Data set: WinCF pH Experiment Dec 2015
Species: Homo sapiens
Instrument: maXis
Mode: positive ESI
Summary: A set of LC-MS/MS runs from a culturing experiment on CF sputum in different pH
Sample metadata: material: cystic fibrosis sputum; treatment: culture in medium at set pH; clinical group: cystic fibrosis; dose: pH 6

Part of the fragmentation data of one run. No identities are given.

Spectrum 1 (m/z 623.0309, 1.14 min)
136.0600  179
212.9104  183
228.0783  154
285.9492  233
291.0717  204
304.0923  187
311.1844  158
311.9775  187
313.9399  233
320.9210  175
329.1463  187
342.2400  200
355.0682  158
368.1516  316
369.0332  225
404.9161  250
406.1251  329
415.9666  212
417.1441  158
424.7878  162
435.2587  237
457.9902  208
460.7726  162
475.9897  333
477.9810  229
478.9698  200
483.7719  191
492.1375  183
501.0953  225
505.1710  246
505.2425  196
540.0178  366
558.0100  212
562.7088  212
575.0081  162
623.0385  999

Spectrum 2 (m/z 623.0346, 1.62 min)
148.0632  460
153.0464  460
188.0699  504
202.0641  347
205.0956  999
226.1339  339
244.0940  634
249.0637  287
264.9653  347
268.9800  339
292.9128  295
323.2256  269
342.0193  278
347.0006  278
357.1690  321
360.2506  504
370.1339  391
371.1098  434
378.8397  469
391.9681  313
415.9755  443
422.1572  304
430.9930  417
433.1749  304
457.9888  452
461.6862  616
475.9810  513
477.9795  356
500.8594  321
510.4257  382
515.9831  356
540.0110  643
541.0123  365
558.0215  287
596.0190  443
623.0319  973

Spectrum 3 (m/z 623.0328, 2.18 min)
126.0485  403
160.9745  373
251.1071  291
316.1417  380
352.9847  358
359.1895  276
359.2497  350
373.9645  552
379.0331  403
381.0872  261
382.0153  350
384.8648  276
396.8637  380
404.9400  306
412.4191  388
412.9885  261
413.9749  261
416.8314  246
437.8214  418
443.8654  343
446.9029  373
453.2206  350
477.9938  731
483.1118  365
515.0533  403
520.9261  321
529.9396  276
540.0033  999
541.0077  440
541.3823  462
542.0023  380
558.0027  380
575.7900  328
597.0677  276
607.1702  350
623.0333  477

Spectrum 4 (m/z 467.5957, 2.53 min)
112.0511  413
113.0319  83
122.0960  81
129.1043  69
136.0616  221
142.0538  82
152.0555  999
176.9921  70
193.0975  76
208.0707  66
216.0900  171
217.0844  66
218.0697  79
226.0800  127
244.1250  64
248.0862  67
252.1730  79
269.1397  73
274.1297  73
310.0106  91
310.9388  69
324.0517  89
325.9547  81
327.0513  115
334.0295  97
338.0454  79
341.2328  148
342.1847  78
346.8413  97
347.0079  75
352.8837  67
374.1451  81
380.0168  70
412.2131  76
458.2325  94
461.7159  76

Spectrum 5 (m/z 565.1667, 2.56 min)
97.0284  117
112.0501  143
129.1043  141
131.0496  102
136.0597  999
141.0982  91
143.0863  147
152.0515  128
152.0739  93
171.0708  97
190.0899  125
217.0902  110
230.1122  119
241.0750  110
250.1000  110
267.0954  117
274.1593  91
282.1496  147
314.9268  115
323.1754  145
328.1549  121
332.0703  238
333.0854  112
354.1807  115
367.1450  87
371.9373  134
372.1405  117
388.0458  125
396.1906  134
398.1914  130
424.4720  110
438.4953  147
449.8999  123
477.2046  156
489.2659  95
513.3400  112

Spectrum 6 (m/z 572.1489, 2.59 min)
110.0354  109
113.0552  91
126.0677  130
127.0436  115
135.0301  140
147.0706  115
152.0564  999
153.0573  158
154.0563  103
156.0862  89
161.1031  109
162.0659  130
168.0627  116
173.1283  116
186.9946  120
199.1443  162
216.0839  109
229.1513  93
234.0949  93
262.1220  95
286.1273  109
323.0596  115
325.1585  158
327.9750  101
352.0478  101
354.8359  97
372.2135  93
378.1125  113
381.7083  124
392.6610  130
400.1377  118
474.2086  99
490.0315  105
497.0448  130
528.0192  101
534.7695  101

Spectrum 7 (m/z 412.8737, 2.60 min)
54.9161  148
95.0879  130
97.0460  141
112.0506  846
113.0537  191
119.0326  150
129.0988  250
136.0602  999
150.0922  155
155.0819  164
166.0737  180
171.0680  212
186.0740  143
194.0434  139
197.0973  216
211.0145  137
216.0852  162
216.1130  134
229.1530  146
230.1121  152
241.9492  137
243.1133  132
244.1290  139
275.1410  148
289.0129  178
290.1157  143
299.1651  132
327.6508  134
332.0818  134
341.2415  139
342.6627  148
351.1448  134
364.1918  155
368.1932  148
403.7109  178
407.2231  148

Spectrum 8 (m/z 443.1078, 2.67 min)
97.0323  87
106.0503  104
110.0715  99
112.0507  223
136.0611  952
137.0582  90
152.0558  999
154.0611  93
156.0762  106
161.0592  112
170.0580  109
203.1392  112
209.1013  89
216.0873  122
217.0960  84
224.9395  86
225.0856  95
234.0522  87
236.1310  122
239.1096  98
269.1298  119
271.1032  135
289.0365  99
312.0369  110
312.0966  87
328.0468  116
332.0713  158
346.0270  93
358.1312  83
370.1488  107
378.1354  92
383.1737  86
383.9836  89
393.7290  93
425.1725  87
431.1990  89

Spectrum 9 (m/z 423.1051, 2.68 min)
110.0661  166
112.0500  708
126.0662  177
127.0512  169
129.0658  174
129.1024  335
130.0660  220
136.0622  999
141.1052  166
143.0815  199
146.0213  171
152.0592  836
153.0634  215
153.9970  174
157.9944  185
179.0955  174
189.0851  373
201.0858  169
216.0863  411
217.1124  256
260.9644  182
281.1353  177
285.1360  234
299.1445  231
320.1411  180
328.6700  196
366.6536  177
370.6806  193
385.2156  171
388.2023  169
388.6529  169
389.1273  166
402.1441  182
413.6752  174
420.7080  210
421.2791  171

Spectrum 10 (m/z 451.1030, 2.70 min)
110.0673  94
112.0500  368
116.0676  162
126.0662  104
129.1031  109
136.0606  260
145.0596  159
152.0200  106
152.0554  999
154.0612  106
155.0829  103
156.0845  123
157.0613  123
159.0773  109
173.0890  85
187.1059  167
192.0767  106
209.1416  94
211.1069  106
213.0959  114
227.1004  89
253.0354  88
253.1208  126
265.9789  88
270.1157  88
286.1373  98
302.1676  85
313.2144  129
328.0036  108
362.1415  96
373.1458  88
387.1768  104
389.1862  113
403.2253  146
408.1143  93
449.1706  88

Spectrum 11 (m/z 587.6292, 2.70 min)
112.0501  999
113.0502  232
119.0357  135
126.0569  139
128.1033  126
136.0601  810
137.0667  118
145.0979  131
152.0561  658
155.0819  167
192.0778  124
203.1052  114
204.0895  137
216.0843  478
226.1218  135
232.0836  208
242.1101  109
292.0592  111
297.1159  118
332.0722  283
332.1354  116
345.1734  114
385.0713  197
394.0842  141
401.6500  189
403.1734  126
412.1062  184
413.2372  118
428.0913  118
445.1937  114
469.7426  150
478.1125  135
486.1837  180
514.2726  118
574.2402  131
586.0192  111

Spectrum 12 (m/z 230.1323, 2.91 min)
101.1041  48
110.0681  115
118.0639  86
120.0508  86
123.1151  52
124.0455  86
129.1020  86
130.0841  76
138.0661  108
139.0442  132
139.0958  67
143.0245  84
144.0796  102
147.0633  95
147.1067  117
152.1474  121
152.9839  56
155.0968  89
158.0938  372
163.1203  95
168.1373  119
169.0924  99
181.0376  102
183.0884  999
183.1434  110
183.1730  74
184.0310  56
184.0970  97
184.1240  99
185.1018  82
185.1261  110
187.1168  95
201.1027  180
202.1041  87
208.0591  149
